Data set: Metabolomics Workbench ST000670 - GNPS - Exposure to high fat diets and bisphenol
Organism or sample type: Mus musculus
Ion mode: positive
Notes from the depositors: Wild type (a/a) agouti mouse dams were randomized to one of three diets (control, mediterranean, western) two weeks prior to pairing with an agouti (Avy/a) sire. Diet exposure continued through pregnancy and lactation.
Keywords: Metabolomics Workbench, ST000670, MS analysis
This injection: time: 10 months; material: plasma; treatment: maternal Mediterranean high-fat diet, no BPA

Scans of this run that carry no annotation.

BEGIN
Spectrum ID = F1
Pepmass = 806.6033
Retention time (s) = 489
ProductMz        rel. int. (%)
---------------------------------
801.685          100
184.074          49
387.291          4
END

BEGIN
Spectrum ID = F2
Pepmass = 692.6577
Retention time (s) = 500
ProductMz        rel. int. (%)
---------------------------------
692.667          100
590.587          34
250.253          11
59.062           9
608.597          7
572.577          4
616.602          3
236.236          2
675.582          2
657.573          2
674.646          2
268.263          2
690.426          1
264.269          1
END

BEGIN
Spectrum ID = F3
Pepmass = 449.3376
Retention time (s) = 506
ProductMz        rel. int. (%)
---------------------------------
149.023          100
391.286          15
59.062           12
167.033          7
449.337          6
279.160          4
END

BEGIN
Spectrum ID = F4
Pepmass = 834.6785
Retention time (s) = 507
ProductMz        rel. int. (%)
---------------------------------
834.682          100
815.702          49
184.074          24
797.694          2
END

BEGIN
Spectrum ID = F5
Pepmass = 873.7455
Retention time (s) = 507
ProductMz        rel. int. (%)
---------------------------------
834.681          100
815.705          21
834.602          13
870.749          12
870.695          11
873.748          5
184.072          4
812.616          3
END

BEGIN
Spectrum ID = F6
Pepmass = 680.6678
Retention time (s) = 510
ProductMz        rel. int. (%)
---------------------------------
680.666          100
654.639          31
59.062           17
636.630          15
663.454          8
662.647          4
604.601          3
607.391          3
551.330          2
264.269          2
618.618          2
495.266          2
282.280          2
300.291          1
END

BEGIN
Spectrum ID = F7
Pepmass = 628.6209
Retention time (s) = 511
ProductMz        rel. int. (%)
---------------------------------
628.621          100
429.372          77
478.390          30
411.356          6
216.977          6
401.337          6
467.414          5
165.088          5
177.092          4
219.136          3
198.964          3
610.590          2
END

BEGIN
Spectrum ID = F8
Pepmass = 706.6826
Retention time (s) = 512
ProductMz        rel. int. (%)
---------------------------------
706.681          100
670.610          75
59.062           21
676.619          21
616.180          3
645.598          3
630.615          2
END

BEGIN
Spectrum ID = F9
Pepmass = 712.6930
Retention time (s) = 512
ProductMz        rel. int. (%)
---------------------------------
706.681          100
670.609          53
676.626          13
712.695          6
630.617          4
706.598          3
END

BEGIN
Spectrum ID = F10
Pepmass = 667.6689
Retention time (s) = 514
ProductMz        rel. int. (%)
---------------------------------
631.564          100
339.290          67
367.320          63
632.572          54
604.603          50
622.615          19
368.325          18
340.292          16
605.548          16
264.268          11
649.584          8
341.307          6
640.590          5
650.584          5
END

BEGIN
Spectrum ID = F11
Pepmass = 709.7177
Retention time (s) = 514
ProductMz        rel. int. (%)
---------------------------------
630.620          100
709.720          51
264.268          41
632.572          35
648.630          28
604.604          25
88.113           22
631.568          21
622.616          11
339.289          11
693.617          11
367.323          10
667.615          9
693.594          8
END

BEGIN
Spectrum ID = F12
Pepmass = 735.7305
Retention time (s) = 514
ProductMz        rel. int. (%)
---------------------------------
630.618          100
735.736          97
709.718          64
604.600          34
264.267          34
88.113           31
648.625          30
631.562          26
632.575          23
667.594          14
339.295          12
612.609          11
586.597          10
693.685          10
END

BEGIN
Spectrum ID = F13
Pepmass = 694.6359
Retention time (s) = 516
ProductMz        rel. int. (%)
---------------------------------
671.614          100
579.536          87
671.558          71
631.622          10
694.636          9
649.631          4
369.347          4
END

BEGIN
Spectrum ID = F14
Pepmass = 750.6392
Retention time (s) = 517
ProductMz        rel. int. (%)
---------------------------------
727.565          100
750.641          28
359.222          7
369.352          6
END

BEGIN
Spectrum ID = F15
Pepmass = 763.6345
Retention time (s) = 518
ProductMz        rel. int. (%)
---------------------------------
763.626          100
727.562          13
750.638          11
184.072          7
59.062           6
750.557          4
369.350          2
616.177          1
185.075          1
750.755          1
687.577          1
722.607          1
END

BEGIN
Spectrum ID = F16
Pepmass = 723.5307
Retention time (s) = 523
ProductMz        rel. int. (%)
---------------------------------
701.549          100
723.535          98
690.637          67
369.353          55
370.356          49
88.113           15
333.203          13
618.622          10
355.188          9
668.653          8
650.646          8
688.573          5
636.631          5
319.231          4
END

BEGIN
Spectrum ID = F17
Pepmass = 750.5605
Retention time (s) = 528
ProductMz        rel. int. (%)
---------------------------------
737.620          100
750.560          35
369.351          19
727.566          17
709.365          5
88.114           3
END

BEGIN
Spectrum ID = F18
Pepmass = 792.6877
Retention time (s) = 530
ProductMz        rel. int. (%)
---------------------------------
763.631          100
792.681          48
758.569          29
88.112           7
184.073          6
END

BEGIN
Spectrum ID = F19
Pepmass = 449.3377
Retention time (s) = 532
ProductMz        rel. int. (%)
---------------------------------
149.023          100
391.284          20
59.062           14
167.033          9
449.339          9
279.159          6
END

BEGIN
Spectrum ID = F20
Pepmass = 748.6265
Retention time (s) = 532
ProductMz        rel. int. (%)
---------------------------------
725.546          100
748.626          17
369.352          15
725.628          14
357.203          13
725.752          3
720.543          3
END

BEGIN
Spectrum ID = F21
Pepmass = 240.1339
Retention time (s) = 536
ProductMz        rel. int. (%)
---------------------------------
127.085          100
240.135          85
85.040           16
157.096          9
END

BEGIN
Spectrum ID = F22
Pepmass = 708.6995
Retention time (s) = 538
ProductMz        rel. int. (%)
---------------------------------
708.699          100
59.062           16
682.670          12
664.659          6
632.634          5
264.271          1
575.503          1
638.644          1
435.347          1
620.633          1
411.347          1
665.462          1
369.348          1
646.647          1
END

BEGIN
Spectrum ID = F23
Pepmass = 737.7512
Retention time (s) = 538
ProductMz        rel. int. (%)
---------------------------------
737.750          100
708.698          69
88.113           30
632.634          21
650.643          9
264.267          5
708.615          3
384.372          2
383.369          2
END

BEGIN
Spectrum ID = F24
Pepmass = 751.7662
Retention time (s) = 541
ProductMz        rel. int. (%)
---------------------------------
579.535          100
710.384          75
751.765          46
711.382          31
659.599          22
694.536          16
102.128          15
694.632          11
339.294          8
395.352          8
632.634          6
709.387          4
688.602          3
383.219          3
END

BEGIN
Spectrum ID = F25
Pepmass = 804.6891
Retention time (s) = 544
ProductMz        rel. int. (%)
---------------------------------
804.688          100
478.390          31
413.268          27
414.271          26
184.073          17
621.485          10
745.481          9
102.127          4
573.506          2
745.504          2
744.472          2
146.981          2
573.522          1
802.007          1
END

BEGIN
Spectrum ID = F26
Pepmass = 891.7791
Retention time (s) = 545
ProductMz        rel. int. (%)
---------------------------------
880.718          100
891.782          13
184.073          8
856.743          7
872.712          5
576.506          4
874.760          4
END

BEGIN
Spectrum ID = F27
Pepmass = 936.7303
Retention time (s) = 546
ProductMz        rel. int. (%)
---------------------------------
936.737          100
904.734          57
631.492          13
605.481          9
577.519          7
901.730          5
904.810          5
575.503          4
887.728          4
904.530          3
846.704          3
891.714          3
615.504          3
184.074          3
END

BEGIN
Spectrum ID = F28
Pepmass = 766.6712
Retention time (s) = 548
ProductMz        rel. int. (%)
---------------------------------
766.671          100
737.619          52
88.112           11
184.073          4
625.519          4
720.589          3
579.530          2
737.531          2
696.687          2
737.437          2
END

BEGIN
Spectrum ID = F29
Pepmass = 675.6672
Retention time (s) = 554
ProductMz        rel. int. (%)
---------------------------------
640.628          100
360.353          49
675.667          15
END

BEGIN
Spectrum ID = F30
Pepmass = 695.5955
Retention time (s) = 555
ProductMz        rel. int. (%)
---------------------------------
680.623          100
695.589          16
580.540          14
369.352          3
END

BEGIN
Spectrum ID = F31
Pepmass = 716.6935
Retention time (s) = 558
ProductMz        rel. int. (%)
---------------------------------
711.569          100
716.694          57
59.062           23
369.354          16
343.225          6
671.573          5
END

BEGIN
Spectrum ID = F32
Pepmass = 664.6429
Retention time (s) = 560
ProductMz        rel. int. (%)
---------------------------------
664.648          100
647.579          14
369.353          11
384.334          3
647.457          3
383.332          2
608.393          1
646.640          1
367.337          1
496.272          1
439.351          1
359.288          1
279.231          1
360.349          1
END

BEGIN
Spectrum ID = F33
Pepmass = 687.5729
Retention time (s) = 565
ProductMz        rel. int. (%)
---------------------------------
369.353          100
680.624          52
687.570          49
319.228          28
301.217          4
161.132          3
END

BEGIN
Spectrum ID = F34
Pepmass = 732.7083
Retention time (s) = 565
ProductMz        rel. int. (%)
---------------------------------
369.353          100
687.571          37
319.228          24
732.701          9
680.621          5
301.218          4
243.212          3
END

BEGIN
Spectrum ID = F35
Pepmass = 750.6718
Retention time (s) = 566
ProductMz        rel. int. (%)
---------------------------------
750.675          100
732.630          60
369.352          41
88.113           16
732.702          11
732.558          9
687.570          8
319.227          6
453.396          3
575.500          2
479.403          2
715.588          2
END

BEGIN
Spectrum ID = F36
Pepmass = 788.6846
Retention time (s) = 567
ProductMz        rel. int. (%)
---------------------------------
788.676          100
491.411          21
760.586          21
184.073          16
599.505          12
771.652          5
102.128          2
489.398          2
601.522          1
185.076          1
493.424          1
573.488          1
END

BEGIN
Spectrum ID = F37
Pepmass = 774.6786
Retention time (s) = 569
ProductMz        rel. int. (%)
---------------------------------
774.677          100
745.626          30
88.113           12
756.556          3
184.073          2
709.549          1
END

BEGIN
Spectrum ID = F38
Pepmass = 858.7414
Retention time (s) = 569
ProductMz        rel. int. (%)
---------------------------------
858.731          100
774.675          40
184.073          18
601.520          5
799.526          4
675.533          4
547.472          4
573.487          3
774.583          3
599.507          2
745.624          2
841.692          2
575.503          1
781.528          1
END

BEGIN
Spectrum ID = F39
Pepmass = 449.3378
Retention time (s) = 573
ProductMz        rel. int. (%)
---------------------------------
59.062           100
449.342          46
END

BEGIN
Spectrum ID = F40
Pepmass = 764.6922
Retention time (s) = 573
ProductMz        rel. int. (%)
---------------------------------
764.681          100
721.626          97
721.473          23
712.655          19
712.577          19
493.426          17
575.506          16
439.382          15
369.354          12
721.523          11
465.399          10
495.438          10
521.460          10
617.180          8
END

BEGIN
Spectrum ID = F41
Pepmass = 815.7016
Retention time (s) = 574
ProductMz        rel. int. (%)
---------------------------------
812.616          100
815.699          68
184.074          26
795.634          20
197.080          18
764.694          4
721.613          3
798.670          3
END

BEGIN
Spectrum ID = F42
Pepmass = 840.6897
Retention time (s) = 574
ProductMz        rel. int. (%)
---------------------------------
840.698          100
836.619          36
815.701          12
184.073          8
599.501          5
812.621          5
543.440          5
782.573          5
823.688          4
545.457          4
812.664          3
815.657          3
836.730          3
597.489          2
END

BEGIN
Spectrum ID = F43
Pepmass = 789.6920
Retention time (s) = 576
ProductMz        rel. int. (%)
---------------------------------
780.554          100
184.073          57
721.474          16
597.486          10
185.075          9
738.664          8
780.663          7
745.631          6
576.503          6
575.505          5
465.394          4
687.563          3
763.638          3
END

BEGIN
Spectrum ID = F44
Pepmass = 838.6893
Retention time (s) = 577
ProductMz        rel. int. (%)
---------------------------------
817.614          100
838.688          73
184.072          34
806.569          34
817.706          21
821.663          14
547.472          11
573.486          9
773.537          8
565.489          6
575.507          5
759.580          5
761.508          5
791.548          5
END

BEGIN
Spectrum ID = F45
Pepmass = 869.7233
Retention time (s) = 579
ProductMz        rel. int. (%)
---------------------------------
869.720          100
864.711          73
786.604          39
864.759          38
832.583          28
782.569          20
591.500          17
847.686          14
577.520          13
573.490          13
832.720          11
565.484          10
847.735          8
543.441          8
END

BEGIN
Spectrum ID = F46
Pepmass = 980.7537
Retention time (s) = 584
ProductMz        rel. int. (%)
---------------------------------
963.731          100
890.780          86
890.729          60
980.757          39
577.520          39
591.499          38
617.515          33
873.750          15
655.495          13
291.232          11
873.700          8
575.504          8
855.746          7
623.508          7
END

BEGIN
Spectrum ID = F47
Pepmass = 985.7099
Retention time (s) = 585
ProductMz        rel. int. (%)
---------------------------------
963.733          100
985.716          86
980.767          29
890.774          15
655.494          14
890.721          10
291.232          8
980.825          6
617.517          5
591.499          4
577.518          3
END

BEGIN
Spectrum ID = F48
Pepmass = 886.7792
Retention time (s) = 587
ProductMz        rel. int. (%)
---------------------------------
866.726          100
575.506          53
599.506          15
545.456          11
601.517          10
577.519          9
869.725          8
849.701          8
569.457          7
547.474          5
521.455          5
573.491          4
571.472          4
623.504          3
END

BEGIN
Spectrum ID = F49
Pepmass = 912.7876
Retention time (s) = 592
ProductMz        rel. int. (%)
---------------------------------
883.751          100
868.740          92
601.517          44
571.471          44
573.486          34
599.504          25
597.483          22
851.716          21
88.113           15
625.521          11
575.504          10
895.740          8
603.536          8
883.642          8
END

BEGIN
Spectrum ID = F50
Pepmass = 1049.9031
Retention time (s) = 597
ProductMz        rel. int. (%)
---------------------------------
973.727          100
1049.902         85
973.799          37
184.073          16
959.787          5
944.771          5
623.503          3
1031.909         3
END

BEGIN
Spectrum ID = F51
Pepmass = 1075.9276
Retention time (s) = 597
ProductMz        rel. int. (%)
---------------------------------
1075.917         100
1049.899         98
973.725          44
184.073          33
973.799          13
1031.899         4
END

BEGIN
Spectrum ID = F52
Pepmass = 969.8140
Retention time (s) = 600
ProductMz        rel. int. (%)
---------------------------------
938.803          100
624.507          65
623.505          36
648.508          21
906.756          21
952.749          17
622.493          16
647.504          14
888.817          12
696.509          9
625.523          7
621.489          7
627.534          7
313.273          4
END

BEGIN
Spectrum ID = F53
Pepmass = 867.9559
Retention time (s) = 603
ProductMz        rel. int. (%)
---------------------------------
603.536          100
523.473          82
851.718          67
577.520          46
595.474          39
623.503          31
601.520          29
547.472          29
569.457          28
549.491          26
575.503          23
599.504          16
521.457          15
597.487          13
END

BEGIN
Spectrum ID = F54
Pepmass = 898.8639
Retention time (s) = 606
ProductMz        rel. int. (%)
---------------------------------
601.510          100
600.507          95
881.752          90
599.503          42
875.712          13
602.523          10
603.525          9
598.493          7
863.741          6
895.893          5
263.237          3
END

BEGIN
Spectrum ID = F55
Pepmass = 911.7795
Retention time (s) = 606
ProductMz        rel. int. (%)
---------------------------------
601.512          100
600.508          92
911.784          46
599.504          31
881.753          27
898.773          15
603.526          7
602.524          6
59.062           4
598.493          4
263.240          3
END

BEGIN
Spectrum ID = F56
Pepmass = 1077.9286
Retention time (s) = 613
ProductMz        rel. int. (%)
---------------------------------
1077.933         100
625.520          20
184.073          15
946.788          9
339.290          4
647.504          3
795.675          3
929.759          3
601.519          2
623.504          2
599.504          1
269.226          1
649.522          1
793.660          1
END

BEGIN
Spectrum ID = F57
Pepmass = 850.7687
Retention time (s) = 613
ProductMz        rel. int. (%)
---------------------------------
850.769          100
577.507          18
578.514          13
576.501          12
551.493          9
579.518          8
552.497          8
575.496          7
550.486          7
553.500          4
833.738          3
549.481          3
574.493          3
604.527          2
END

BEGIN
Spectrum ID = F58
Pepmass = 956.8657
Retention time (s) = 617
ProductMz        rel. int. (%)
---------------------------------
956.867          100
942.850          56
102.129          36
939.767          2
END

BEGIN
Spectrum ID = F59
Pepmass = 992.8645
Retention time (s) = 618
ProductMz        rel. int. (%)
---------------------------------
992.868          100
956.867          32
88.114           18
942.855          3
END

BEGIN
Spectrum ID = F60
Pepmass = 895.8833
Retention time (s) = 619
ProductMz        rel. int. (%)
---------------------------------
875.779          100
578.517          30
577.515          29
602.515          22
576.506          21
575.501          18
858.751          18
601.511          18
551.503          16
876.787          16
623.504          11
579.524          10
600.505          8
603.526          7
END

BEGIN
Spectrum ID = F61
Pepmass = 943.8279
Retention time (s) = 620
ProductMz        rel. int. (%)
---------------------------------
902.802          100
88.114           77
603.524          16
885.778          14
602.518          13
604.532          13
605.533          8
903.331          8
89.117           8
903.745          7
601.514          6
597.866          5
598.872          4
614.898          4
END

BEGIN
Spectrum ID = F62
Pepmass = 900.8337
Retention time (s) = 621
ProductMz        rel. int. (%)
---------------------------------
883.769          100
601.514          76
603.528          74
602.524          60
577.515          53
578.524          52
600.509          51
579.527          48
627.529          45
576.508          39
626.524          31
865.744          21
575.503          16
599.503          15
END

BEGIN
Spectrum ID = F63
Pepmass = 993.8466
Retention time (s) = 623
ProductMz        rel. int. (%)
---------------------------------
982.877          100
982.792          11
939.817          8
88.113           6
END

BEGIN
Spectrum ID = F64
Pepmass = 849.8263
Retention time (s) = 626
ProductMz        rel. int. (%)
---------------------------------
576.506          100
575.503          65
578.522          57
550.491          53
552.507          35
577.519          34
549.488          32
551.504          20
604.539          8
832.747          5
603.535          3
847.050          3
END

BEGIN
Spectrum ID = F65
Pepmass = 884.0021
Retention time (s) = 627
ProductMz        rel. int. (%)
---------------------------------
575.501          100
601.517          86
577.516          74
603.532          32
857.759          5
265.251          4
263.235          3
339.289          3
END

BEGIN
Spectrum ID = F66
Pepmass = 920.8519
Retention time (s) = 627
ProductMz        rel. int. (%)
---------------------------------
615.900          100
920.854          84
614.895          79
889.797          74
883.768          41
616.903          39
575.503          38
601.518          33
577.514          26
613.890          20
88.112           18
603.540          9
578.530          5
END

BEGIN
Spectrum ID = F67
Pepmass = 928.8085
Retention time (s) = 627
ProductMz        rel. int. (%)
---------------------------------
615.898          100
921.362          84
614.896          79
920.364          61
920.856          48
616.901          42
889.794          33
613.889          25
921.298          25
911.789          19
883.768          17
605.543          15
606.544          12
920.715          12
END

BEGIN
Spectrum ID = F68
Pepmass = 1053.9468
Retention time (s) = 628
ProductMz        rel. int. (%)
---------------------------------
944.865          100
1053.932         88
184.073          17
END

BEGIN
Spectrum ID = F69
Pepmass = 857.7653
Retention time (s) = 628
ProductMz        rel. int. (%)
---------------------------------
857.759          100
369.351          77
601.521          27
688.601          17
367.336          16
575.501          8
839.745          6
577.521          6
603.534          3
257.225          2
END

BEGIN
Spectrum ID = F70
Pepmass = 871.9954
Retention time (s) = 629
ProductMz        rel. int. (%)
---------------------------------
857.757          100
601.519          33
369.352          27
688.599          12
575.505          10
577.522          8
839.745          6
367.336          5
313.274          4
603.535          3
END

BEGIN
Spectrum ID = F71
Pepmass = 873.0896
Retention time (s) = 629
ProductMz        rel. int. (%)
---------------------------------
857.754          100
575.505          55
601.521          40
599.500          33
577.514          19
573.491          14
369.351          14
855.751          14
688.601          11
551.504          10
839.748          7
527.486          6
603.528          5
574.487          5
END

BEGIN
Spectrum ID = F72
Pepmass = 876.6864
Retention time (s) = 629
ProductMz        rel. int. (%)
---------------------------------
577.512          100
576.508          95
603.528          93
602.525          90
578.523          75
579.527          68
575.506          38
859.769          29
601.522          29
605.543          22
604.541          19
873.983          5
841.756          4
263.238          3
END

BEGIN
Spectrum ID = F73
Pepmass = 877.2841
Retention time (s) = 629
ProductMz        rel. int. (%)
---------------------------------
577.514          100
603.528          85
576.509          71
578.522          70
579.528          59
602.525          56
604.534          27
575.505          18
605.543          13
580.530          12
601.521          12
859.767          9
860.771          7
606.546          3
END

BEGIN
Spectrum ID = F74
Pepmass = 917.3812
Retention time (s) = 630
ProductMz        rel. int. (%)
---------------------------------
612.886          100
613.893          56
880.745          12
611.879          7
614.895          5
END

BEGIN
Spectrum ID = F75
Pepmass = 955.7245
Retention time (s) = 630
ProductMz        rel. int. (%)
---------------------------------
612.886          100
917.345          64
613.892          59
611.879          9
614.897          5
673.516          3
END

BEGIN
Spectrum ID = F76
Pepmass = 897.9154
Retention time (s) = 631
ProductMz        rel. int. (%)
---------------------------------
836.771          100
563.503          85
577.519          37
537.487          36
551.505          18
369.351          14
549.490          9
836.614          9
565.520          6
END

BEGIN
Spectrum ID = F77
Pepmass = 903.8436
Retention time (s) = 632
ProductMz        rel. int. (%)
---------------------------------
603.530          100
604.535          71
601.518          51
886.789          40
605.544          39
602.523          38
606.547          29
577.518          26
629.545          23
630.549          22
579.527          20
578.523          20
627.535          17
580.530          13
END

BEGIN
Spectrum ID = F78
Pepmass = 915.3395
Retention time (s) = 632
ProductMz        rel. int. (%)
---------------------------------
915.336          100
912.803          54
611.881          33
610.873          31
612.887          20
591.536          15
613.894          7
616.538          6
615.533          5
913.328          5
609.868          5
895.783          4
613.519          4
602.528          4
END

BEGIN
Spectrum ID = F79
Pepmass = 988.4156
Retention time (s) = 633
ProductMz        rel. int. (%)
---------------------------------
976.834          100
629.551          24
959.806          15
655.567          13
653.553          11
677.552          10
627.533          7
649.518          5
679.565          5
631.566          5
625.520          4
601.519          3
END

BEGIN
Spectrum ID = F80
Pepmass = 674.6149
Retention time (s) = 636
ProductMz        rel. int. (%)
---------------------------------
369.352          100
370.355          30
385.313          9
305.248          9
371.357          7
465.373          6
453.378          5
203.179          5
243.211          5
259.242          4
215.181          4
161.132          4
217.197          3
313.285          3
END

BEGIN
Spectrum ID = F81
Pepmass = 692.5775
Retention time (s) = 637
ProductMz        rel. int. (%)
---------------------------------
370.356          100
371.360          63
369.353          45
END

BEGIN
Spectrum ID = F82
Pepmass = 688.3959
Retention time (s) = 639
ProductMz        rel. int. (%)
---------------------------------
381.352          100
678.617          42
383.367          23
369.349          7
297.257          5
END

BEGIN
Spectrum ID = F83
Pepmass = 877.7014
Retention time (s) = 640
ProductMz        rel. int. (%)
---------------------------------
577.516          100
578.520          89
604.536          81
603.532          72
860.779          14
576.507          11
579.532          7
580.534          7
575.503          7
580.093          6
265.253          6
874.993          6
606.548          5
END

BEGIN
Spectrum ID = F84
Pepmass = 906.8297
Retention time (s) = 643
ProductMz        rel. int. (%)
---------------------------------
906.833          100
881.759          26
606.545          19
605.542          15
607.550          13
899.789          9
604.535          8
608.561          4
577.518          3
578.517          3
632.562          3
889.800          3
603.529          3
580.527          3
END

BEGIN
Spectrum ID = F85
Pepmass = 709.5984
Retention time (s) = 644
ProductMz        rel. int. (%)
---------------------------------
369.352          100
709.588          35
690.617          23
END

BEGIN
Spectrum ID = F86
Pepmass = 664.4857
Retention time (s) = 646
ProductMz        rel. int. (%)
---------------------------------
649.591          100
369.353          25
361.311          11
373.309          7
END

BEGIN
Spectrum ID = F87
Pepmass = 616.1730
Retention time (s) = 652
ProductMz        rel. int. (%)
---------------------------------
492.401          100
616.178          89
478.392          44
363.171          16
398.393          14
557.167          12
475.305          12
102.130          10
307.111          8
251.047          6
478.490          5
269.150          3
391.290          3
387.021          3
END

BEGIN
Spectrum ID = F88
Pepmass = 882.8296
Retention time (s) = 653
ProductMz        rel. int. (%)
---------------------------------
882.833          100
580.533          19
581.540          16
860.810          15
608.560          15
563.538          15
582.549          13
579.527          12
607.558          12
609.561          11
697.594          10
561.527          10
583.545          6
587.543          5
END

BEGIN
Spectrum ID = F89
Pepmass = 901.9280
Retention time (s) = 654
ProductMz        rel. int. (%)
---------------------------------
605.551          100
577.518          91
579.534          73
878.816          44
602.521          4
549.489          3
END

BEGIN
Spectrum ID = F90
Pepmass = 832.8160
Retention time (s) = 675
ProductMz        rel. int. (%)
---------------------------------
695.575          100
832.813          29
535.546          17
559.547          15
580.536          9
369.353          6
561.563          5
327.229          4
END

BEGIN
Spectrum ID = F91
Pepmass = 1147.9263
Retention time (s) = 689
ProductMz        rel. int. (%)
---------------------------------
1147.927         100
986.911          71
687.629          18
601.518          18
689.645          17
979.813          15
703.564          10
701.550          8
468.358          7
631.472          7
782.570          4
969.882          3
END
